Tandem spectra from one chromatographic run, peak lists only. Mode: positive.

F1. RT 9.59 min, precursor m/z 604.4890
362.265; 18 | 363.268; 4 | 364.276; 1 | 570.535; 1 | 601.516; 1 | 602.476; 1 | 602.528; 1 | 602.572; 1 | 604.488; 100

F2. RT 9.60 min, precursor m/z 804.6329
184.076; 3 | 264.269; 3 | 265.260; 2 | 282.277; 2 | 300.294; 2 | 301.292; 1 | 607.546; 1 | 624.563; 2 | 624.599; 3 | 625.544; 1 | 625.592; 2 | 626.603; 1 | 642.599; 2 | 643.619; 1 | 801.534; 2 | 801.590; 1 | 802.604; 1 | 804.634; 100

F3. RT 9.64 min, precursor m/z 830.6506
146.972; 1 | 184.050; 1 | 184.078; 2 | 226.938; 1 | 264.279; 1 | 282.279; 2 | 650.603; 3 | 652.618; 1 | 668.555; 1 | 668.609; 2 | 826.616; 4 | 826.657; 5 | 827.490; 2 | 827.603; 5 | 827.649; 6 | 828.508; 1 | 828.635; 4 | 830.646; 100

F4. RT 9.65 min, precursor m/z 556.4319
114.058; 3 | 128.073; 52 | 129.077; 4 | 165.093; 100 | 166.096; 7 | 205.125; 6 | 264.237; 2 | 264.268; 8 | 265.276; 7 | 278.277; 3 | 553.434; 4 | 553.460; 3 | 554.424; 2 | 554.555; 25

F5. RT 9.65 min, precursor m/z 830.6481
184.070; 2 | 264.268; 1 | 277.148; 1 | 282.280; 2 | 649.491; 1 | 650.506; 1 | 651.601; 1 | 668.518; 1 | 668.572; 1 | 826.560; 2 | 826.643; 4 | 827.473; 1 | 827.563; 2 | 827.640; 7 | 828.478; 2 | 828.551; 1 | 828.651; 5 | 830.644; 100

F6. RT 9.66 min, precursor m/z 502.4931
109.107; 3 | 122.979; 3 | 484.315; 2 | 484.351; 4 | 484.484; 100 | 485.334; 4 | 485.386; 2 | 485.489; 33 | 486.421; 2 | 486.475; 5 | 499.512; 2 | 500.517; 10 | 502.498; 8

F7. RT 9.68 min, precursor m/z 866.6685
226.956; 2 | 327.214; 1 | 579.224; 1 | 789.628; 1 | 796.599; 2 | 797.569; 1 | 797.632; 2 | 805.639; 1 | 806.646; 1 | 862.636; 1 | 862.725; 1 | 863.534; 1 | 863.597; 2 | 863.642; 1 | 863.693; 1 | 864.641; 3 | 864.718; 1 | 866.668; 100

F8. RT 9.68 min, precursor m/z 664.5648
264.272; 11 | 311.292; 7 | 322.320; 12 | 353.250; 8 | 378.338; 7 | 437.192; 7 | 598.512; 21 | 629.518; 7 | 629.598; 8 | 630.524; 8 | 661.547; 26 | 661.586; 15 | 661.632; 18 | 661.676; 12 | 662.453; 12 | 662.551; 14 | 662.609; 24 | 664.561; 100

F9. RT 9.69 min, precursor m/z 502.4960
104.969; 2 | 470.411; 4 | 484.338; 3 | 484.484; 100 | 485.323; 5 | 485.488; 32 | 486.452; 4 | 486.507; 4 | 500.461; 2 | 500.511; 12 | 502.494; 12

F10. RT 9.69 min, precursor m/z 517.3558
122.978; 6 | 143.084; 7 | 252.264; 7 | 264.266; 26 | 265.260; 6 | 282.275; 7 | 485.318; 6 | 486.468; 10 | 499.343; 10 | 500.342; 5 | 500.423; 9 | 514.393; 5 | 514.426; 7 | 514.531; 100 | 515.403; 5 | 515.474; 12 | 515.536; 46 | 517.357; 86

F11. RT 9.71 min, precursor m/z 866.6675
301.210; 1 | 502.333; 1 | 503.334; 1 | 704.609; 1 | 728.611; 1 | 729.585; 1 | 796.629; 1 | 797.621; 1 | 804.640; 2 | 805.593; 1 | 808.621; 1 | 862.671; 1 | 863.464; 1 | 863.582; 1 | 863.667; 2 | 864.542; 1 | 864.634; 2 | 866.670; 100

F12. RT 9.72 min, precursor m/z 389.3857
123.094; 8 | 136.117; 3 | 146.063; 3 | 149.109; 4 | 164.129; 5 | 165.143; 6 | 179.157; 31 | 205.175; 3 | 304.219; 3 | 304.287; 5 | 305.294; 5 | 318.277; 5 | 319.208; 4 | 319.314; 4 | 331.308; 3 | 333.327; 9 | 387.332; 6 | 389.385; 100

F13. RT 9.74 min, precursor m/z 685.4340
685.432; 100

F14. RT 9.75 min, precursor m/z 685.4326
685.433; 100

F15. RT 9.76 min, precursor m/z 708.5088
439.200; 23 | 495.168; 12 | 495.267; 100 | 496.267; 31 | 497.266; 9 | 551.201; 7 | 551.326; 99 | 552.329; 37 | 553.331; 7 | 607.391; 92 | 608.390; 50 | 609.387; 10 | 663.352; 7 | 663.451; 43 | 664.455; 21 | 665.469; 6 | 706.582; 7 | 708.505; 13

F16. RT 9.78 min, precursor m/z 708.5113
290.244; 4 | 406.343; 6 | 438.366; 5 | 439.193; 17 | 440.202; 7 | 495.263; 97 | 496.187; 5 | 496.263; 28 | 497.259; 5 | 551.326; 100 | 552.328; 33 | 553.329; 11 | 607.391; 80 | 608.389; 27 | 663.453; 34 | 664.444; 17 | 665.451; 6 | 706.635; 11

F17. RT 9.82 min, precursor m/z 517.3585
122.982; 10 | 252.270; 7 | 256.266; 10 | 264.268; 11 | 485.342; 12 | 496.411; 18 | 496.444; 17 | 497.461; 13 | 498.509; 9 | 499.352; 10 | 514.420; 8 | 514.474; 18 | 514.535; 31 | 515.418; 9 | 515.471; 15 | 515.507; 15 | 515.539; 28 | 517.358; 100

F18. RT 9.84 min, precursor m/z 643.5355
109.107; 2 | 333.146; 2 | 364.329; 2 | 387.295; 46 | 388.297; 9 | 401.311; 8 | 402.319; 4 | 433.241; 4 | 574.526; 2 | 576.530; 2 | 612.587; 12 | 613.593; 4 | 614.574; 3 | 640.469; 2 | 640.571; 3 | 641.519; 3 | 641.616; 3 | 643.537; 100

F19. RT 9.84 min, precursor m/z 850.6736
186.148; 1 | 188.149; 1 | 190.107; 1 | 203.059; 2 | 282.279; 1 | 301.210; 1 | 302.221; 1 | 423.317; 1 | 666.623; 1 | 688.619; 1 | 741.806; 1 | 815.513; 1 | 846.593; 2 | 846.684; 1 | 847.622; 1 | 848.619; 2 | 848.733; 1 | 850.671; 100

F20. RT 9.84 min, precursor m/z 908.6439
184.128; 2 | 193.193; 3 | 218.921; 3 | 685.437; 3 | 733.305; 3 | 840.415; 3 | 840.653; 100 | 841.562; 10 | 841.652; 46 | 842.503; 4 | 842.581; 3 | 842.659; 14 | 843.532; 4 | 843.667; 4 | 850.659; 9 | 851.669; 3 | 862.634; 5 | 905.662; 3

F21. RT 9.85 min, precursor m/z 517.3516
104.971; 17 | 125.095; 8 | 256.266; 9 | 264.242; 7 | 456.380; 7 | 496.457; 15 | 497.453; 18 | 498.481; 18 | 498.507; 21 | 499.346; 12 | 499.505; 12 | 500.503; 6 | 514.492; 22 | 514.533; 32 | 515.404; 11 | 515.449; 8 | 515.524; 26 | 517.350; 100

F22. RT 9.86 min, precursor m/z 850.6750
186.130; 1 | 203.060; 1 | 204.064; 1 | 846.577; 1 | 846.610; 1 | 846.665; 1 | 847.593; 1 | 847.628; 2 | 847.672; 1 | 847.767; 1 | 848.494; 1 | 848.561; 1 | 848.608; 2 | 848.658; 2 | 850.676; 100

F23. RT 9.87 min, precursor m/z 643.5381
313.272; 2 | 363.230; 5 | 364.291; 2 | 373.289; 3 | 387.298; 40 | 388.296; 14 | 401.314; 8 | 402.314; 2 | 433.222; 3 | 610.566; 3 | 612.585; 9 | 613.595; 4 | 640.519; 4 | 640.563; 3 | 641.469; 2 | 641.505; 3 | 641.626; 2 | 643.538; 100

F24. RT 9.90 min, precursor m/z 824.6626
264.267; 7 | 282.280; 10 | 283.282; 2 | 300.283; 5 | 301.218; 3 | 318.306; 4 | 588.549; 3 | 589.530; 2 | 630.603; 3 | 648.627; 14 | 666.569; 3 | 666.644; 5 | 820.632; 3 | 821.553; 3 | 821.647; 5 | 822.617; 6 | 822.677; 5 | 824.662; 100

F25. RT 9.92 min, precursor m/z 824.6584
264.270; 8 | 265.242; 3 | 265.272; 4 | 282.280; 5 | 300.289; 5 | 318.311; 3 | 478.289; 3 | 588.539; 4 | 630.618; 3 | 644.586; 4 | 648.595; 8 | 648.636; 10 | 649.629; 4 | 666.639; 3 | 820.656; 4 | 822.584; 3 | 822.654; 8 | 824.656; 100

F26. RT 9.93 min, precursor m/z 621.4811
115.087; 13 | 252.270; 12 | 253.109; 53 | 264.265; 100 | 265.275; 34 | 282.279; 16 | 283.278; 13 | 393.977; 11 | 415.980; 15 | 455.994; 15 | 457.982; 13 | 475.997; 13 | 477.992; 22 | 540.006; 78 | 558.006; 18 | 618.503; 20 | 618.590; 12 | 619.497; 26

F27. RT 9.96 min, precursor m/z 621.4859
252.260; 9 | 253.109; 6 | 264.268; 100 | 265.224; 5 | 265.274; 22 | 266.271; 8 | 282.278; 23 | 283.277; 9 | 317.244; 5 | 327.228; 6 | 393.977; 5 | 415.968; 6 | 475.993; 6 | 477.992; 7 | 540.006; 23 | 558.014; 7 | 618.517; 8 | 619.511; 9

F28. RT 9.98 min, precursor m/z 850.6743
847.627; 3 | 848.455; 3 | 848.506; 7 | 848.658; 100 | 850.671; 84

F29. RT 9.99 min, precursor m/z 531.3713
104.971; 6 | 122.982; 8 | 209.186; 5 | 264.263; 5 | 470.408; 5 | 499.345; 11 | 500.474; 14 | 511.497; 5 | 514.493; 8 | 528.407; 8 | 528.551; 35 | 529.375; 8 | 529.421; 10 | 529.472; 8 | 529.555; 29 | 531.369; 100

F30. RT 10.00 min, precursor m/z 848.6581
140.103; 1 | 264.263; 1 | 283.279; 1 | 464.250; 1 | 481.284; 1 | 484.325; 1 | 664.616; 1 | 666.569; 1 | 671.614; 1 | 779.597; 1 | 844.632; 1 | 844.670; 1 | 845.599; 1 | 845.675; 1 | 846.428; 1 | 846.598; 1 | 846.654; 2 | 848.656; 100

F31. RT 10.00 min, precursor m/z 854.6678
166.050; 1 | 184.068; 1 | 205.190; 1 | 264.257; 1 | 301.188; 1 | 301.208; 1 | 305.285; 1 | 330.259; 1 | 737.554; 1 | 835.649; 1 | 837.570; 1 | 850.671; 18 | 851.520; 2 | 851.680; 20 | 851.796; 1 | 852.510; 2 | 852.666; 10 | 854.670; 100

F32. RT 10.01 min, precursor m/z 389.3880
108.072; 4 | 110.079; 4 | 121.080; 5 | 133.983; 4 | 165.133; 3 | 168.180; 3 | 179.134; 6 | 179.157; 15 | 180.162; 6 | 206.179; 4 | 318.269; 4 | 319.314; 14 | 332.316; 4 | 333.307; 6 | 361.357; 4 | 387.205; 4 | 387.344; 4 | 389.388; 100

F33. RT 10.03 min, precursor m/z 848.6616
109.114; 1 | 111.122; 1 | 198.087; 1 | 203.049; 1 | 240.245; 1 | 264.276; 1 | 282.271; 1 | 484.325; 2 | 498.422; 1 | 782.585; 1 | 844.624; 1 | 845.629; 1 | 845.701; 1 | 846.584; 1 | 846.633; 1 | 846.674; 1 | 846.730; 1 | 848.661; 100

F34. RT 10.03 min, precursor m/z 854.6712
184.082; 1 | 192.073; 1 | 264.275; 1 | 302.205; 1 | 328.138; 1 | 439.330; 1 | 487.247; 1 | 670.596; 1 | 678.633; 1 | 688.610; 1 | 693.625; 1 | 716.595; 1 | 809.357; 1 | 850.556; 2 | 850.677; 12 | 851.673; 14 | 852.684; 7 | 854.669; 100

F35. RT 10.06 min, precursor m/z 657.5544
163.054; 2 | 376.333; 1 | 378.345; 3 | 387.298; 43 | 388.297; 7 | 415.330; 2 | 589.541; 2 | 624.593; 3 | 626.595; 13 | 627.533; 1 | 627.599; 4 | 628.597; 2 | 654.530; 2 | 654.575; 2 | 654.618; 1 | 655.521; 3 | 655.578; 2 | 657.553; 100

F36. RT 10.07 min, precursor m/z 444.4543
106.033; 2 | 180.074; 5 | 208.111; 4 | 444.450; 100

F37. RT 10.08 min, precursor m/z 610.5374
116.076; 6 | 264.266; 5 | 266.244; 5 | 282.278; 6 | 300.287; 4 | 352.284; 6 | 370.279; 8 | 548.499; 11 | 549.498; 8 | 550.504; 7 | 566.503; 12 | 567.469; 4 | 567.516; 5 | 592.528; 4 | 594.564; 7 | 607.571; 5 | 608.609; 5 | 610.543; 100

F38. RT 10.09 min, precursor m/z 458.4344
120.080; 2 | 159.111; 2 | 234.187; 2 | 234.229; 6 | 235.213; 4 | 246.217; 10 | 248.201; 6 | 249.188; 3 | 260.232; 2 | 262.210; 2 | 300.288; 2 | 417.303; 2 | 430.447; 2 | 440.380; 2 | 440.423; 13 | 441.441; 4 | 456.385; 2 | 458.434; 100

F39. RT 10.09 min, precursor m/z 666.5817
255.209; 4 | 264.267; 8 | 267.129; 4 | 280.243; 5 | 282.270; 8 | 300.295; 7 | 318.249; 4 | 365.266; 4 | 384.342; 4 | 549.495; 4 | 552.301; 6 | 646.553; 4 | 663.523; 8 | 663.571; 14 | 664.450; 4 | 664.570; 25 | 664.649; 5 | 666.576; 100

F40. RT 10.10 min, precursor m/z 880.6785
95.091; 5 | 121.110; 7 | 232.135; 7 | 264.281; 5 | 477.393; 4 | 503.325; 4 | 578.304; 4 | 743.579; 5 | 810.638; 7 | 815.500; 7 | 819.512; 4 | 822.639; 5 | 841.542; 4 | 877.678; 11 | 877.759; 5 | 880.689; 100

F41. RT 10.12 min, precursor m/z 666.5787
100.114; 5 | 123.123; 5 | 252.263; 5 | 264.257; 14 | 280.279; 6 | 282.272; 7 | 311.302; 7 | 350.351; 5 | 495.263; 9 | 589.466; 6 | 618.590; 5 | 633.565; 5 | 636.582; 6 | 663.470; 6 | 663.519; 6 | 663.614; 9 | 664.541; 19 | 666.575; 100

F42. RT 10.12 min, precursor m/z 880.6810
107.091; 8 | 109.106; 4 | 121.067; 4 | 137.137; 5 | 200.093; 6 | 203.175; 6 | 234.122; 5 | 274.247; 4 | 365.117; 6 | 453.361; 5 | 506.490; 5 | 599.252; 6 | 810.591; 5 | 846.682; 5 | 877.670; 6 | 878.607; 5 | 878.737; 5 | 880.692; 100

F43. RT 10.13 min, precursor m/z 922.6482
121.103; 4 | 169.119; 3 | 333.144; 3 | 445.263; 3 | 850.651; 4 | 851.637; 4 | 851.702; 3 | 852.597; 4 | 852.663; 3 | 854.537; 7 | 854.673; 100 | 855.484; 5 | 855.667; 57 | 856.601; 6 | 856.669; 15 | 857.685; 3 | 879.679; 3 | 920.691; 3

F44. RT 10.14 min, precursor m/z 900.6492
832.661; 100 | 833.480; 4 | 833.664; 50 | 834.661; 15 | 835.666; 3 | 854.613; 3 | 854.667; 2 | 856.669; 2

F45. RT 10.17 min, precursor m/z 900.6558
832.664; 100 | 833.456; 3 | 833.672; 49 | 834.671; 15 | 835.678; 5 | 854.628; 3

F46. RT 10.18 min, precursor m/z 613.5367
109.106; 2 | 123.121; 2 | 137.048; 100 | 138.053; 12 | 282.283; 2 | 318.298; 2 | 352.292; 2 | 370.304; 3 | 549.511; 2 | 566.531; 3 | 570.540; 2 | 581.445; 2 | 582.436; 3 | 594.577; 3 | 610.556; 6 | 611.533; 6 | 611.604; 4 | 613.531; 7

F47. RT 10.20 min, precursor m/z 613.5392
111.119; 4 | 116.074; 7 | 123.118; 6 | 137.006; 5 | 137.048; 100 | 138.045; 6 | 311.295; 4 | 353.290; 4 | 548.471; 4 | 553.452; 4 | 566.515; 4 | 593.529; 5 | 610.546; 15 | 610.631; 6 | 611.407; 4 | 611.544; 13 | 611.647; 4 | 613.542; 18

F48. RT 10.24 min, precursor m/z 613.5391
137.049; 100 | 205.090; 6 | 249.109; 8 | 250.253; 7 | 264.244; 6 | 312.294; 6 | 344.973; 6 | 349.283; 7 | 580.462; 6 | 580.534; 6 | 581.443; 7 | 584.565; 8 | 610.485; 17 | 610.630; 16 | 611.392; 7 | 611.458; 12 | 611.525; 17 | 611.627; 10

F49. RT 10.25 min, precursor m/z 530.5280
104.971; 3 | 106.073; 2 | 316.303; 3 | 499.356; 3 | 511.354; 2 | 512.413; 6 | 512.517; 100 | 513.417; 3 | 513.516; 41 | 514.503; 6 | 514.544; 4 | 515.511; 3 | 527.462; 3 | 528.434; 2 | 528.551; 17 | 530.526; 11

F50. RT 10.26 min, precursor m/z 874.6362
236.098; 3 | 445.271; 3 | 543.462; 3 | 806.650; 100 | 807.653; 44 | 808.539; 5 | 808.639; 13 | 871.638; 6 | 872.699; 4 | 874.645; 8

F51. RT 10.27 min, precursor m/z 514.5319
104.973; 1 | 228.141; 1 | 256.266; 2 | 274.159; 1 | 283.266; 2 | 284.271; 1 | 288.225; 1 | 296.306; 1 | 305.248; 1 | 485.339; 1 | 485.466; 1 | 498.455; 1 | 498.507; 1 | 499.338; 1 | 511.410; 1 | 512.309; 1 | 512.520; 3 | 514.532; 100

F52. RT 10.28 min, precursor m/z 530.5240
496.454; 3 | 510.461; 2 | 512.323; 2 | 512.358; 3 | 512.517; 100 | 513.430; 3 | 513.519; 33 | 514.521; 9 | 528.498; 5 | 528.546; 15

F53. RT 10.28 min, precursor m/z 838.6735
264.262; 22 | 334.265; 5 | 373.097; 4 | 453.275; 4 | 654.505; 4 | 704.603; 6 | 705.547; 5 | 705.600; 4 | 769.551; 4 | 834.429; 5 | 834.480; 4 | 834.560; 14 | 834.670; 68 | 835.575; 8 | 835.675; 23 | 836.565; 8 | 836.667; 33 | 838.672; 100

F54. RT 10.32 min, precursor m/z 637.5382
111.121; 6 | 115.083; 5 | 226.261; 6 | 264.265; 6 | 265.237; 5 | 267.123; 6 | 282.263; 6 | 294.278; 6 | 367.311; 6 | 382.268; 6 | 576.518; 7 | 602.501; 5 | 602.560; 6 | 618.606; 6 | 634.511; 11 | 634.587; 12 | 635.566; 16 | 637.534; 100

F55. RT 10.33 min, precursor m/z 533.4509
122.983; 6 | 252.269; 6 | 278.278; 6 | 294.262; 6 | 512.341; 7 | 512.517; 100 | 513.276; 5 | 513.383; 5 | 513.520; 84 | 514.462; 8 | 514.512; 20 | 515.524; 6 | 530.521; 12 | 530.569; 8 | 531.374; 36 | 531.503; 10 | 531.542; 11 | 533.454; 79

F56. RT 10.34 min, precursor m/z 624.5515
266.254; 6 | 280.257; 7 | 282.282; 8 | 393.968; 14 | 475.996; 8 | 540.004; 17 | 540.981; 6 | 546.532; 7 | 562.512; 9 | 564.541; 7 | 580.514; 14 | 606.554; 6 | 621.900; 7 | 622.032; 100 | 622.547; 7 | 622.618; 8 | 623.030; 18 | 624.550; 96

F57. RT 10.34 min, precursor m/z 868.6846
123.120; 3 | 146.977; 3 | 150.090; 3 | 158.129; 3 | 158.967; 3 | 424.330; 2 | 485.095; 3 | 730.641; 3 | 806.612; 4 | 806.673; 3 | 807.651; 3 | 864.672; 7 | 864.718; 4 | 865.643; 8 | 865.701; 7 | 866.523; 3 | 866.665; 17 | 868.687; 100

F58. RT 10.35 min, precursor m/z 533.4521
101.058; 5 | 122.984; 8 | 136.121; 5 | 242.132; 6 | 499.354; 13 | 500.449; 10 | 512.422; 19 | 512.515; 100 | 513.323; 7 | 513.364; 7 | 513.523; 91 | 514.516; 28 | 515.502; 9 | 517.452; 6 | 530.525; 16 | 531.377; 41 | 531.502; 8 | 533.447; 30

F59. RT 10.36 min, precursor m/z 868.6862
251.217; 2 | 264.274; 2 | 393.317; 2 | 578.518; 2 | 660.577; 2 | 806.631; 2 | 864.690; 3 | 865.664; 2 | 865.714; 4 | 866.466; 2 | 866.665; 14 | 868.682; 100

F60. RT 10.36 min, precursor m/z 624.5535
116.073; 6 | 178.126; 6 | 252.268; 7 | 266.250; 6 | 455.990; 9 | 540.002; 26 | 558.018; 13 | 562.489; 7 | 562.526; 6 | 564.521; 8 | 580.493; 10 | 621.578; 10 | 621.892; 6 | 622.026; 100 | 622.615; 10 | 622.937; 6 | 623.029; 19 | 624.556; 81

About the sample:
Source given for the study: animalia
Instrument: maXis
Preparation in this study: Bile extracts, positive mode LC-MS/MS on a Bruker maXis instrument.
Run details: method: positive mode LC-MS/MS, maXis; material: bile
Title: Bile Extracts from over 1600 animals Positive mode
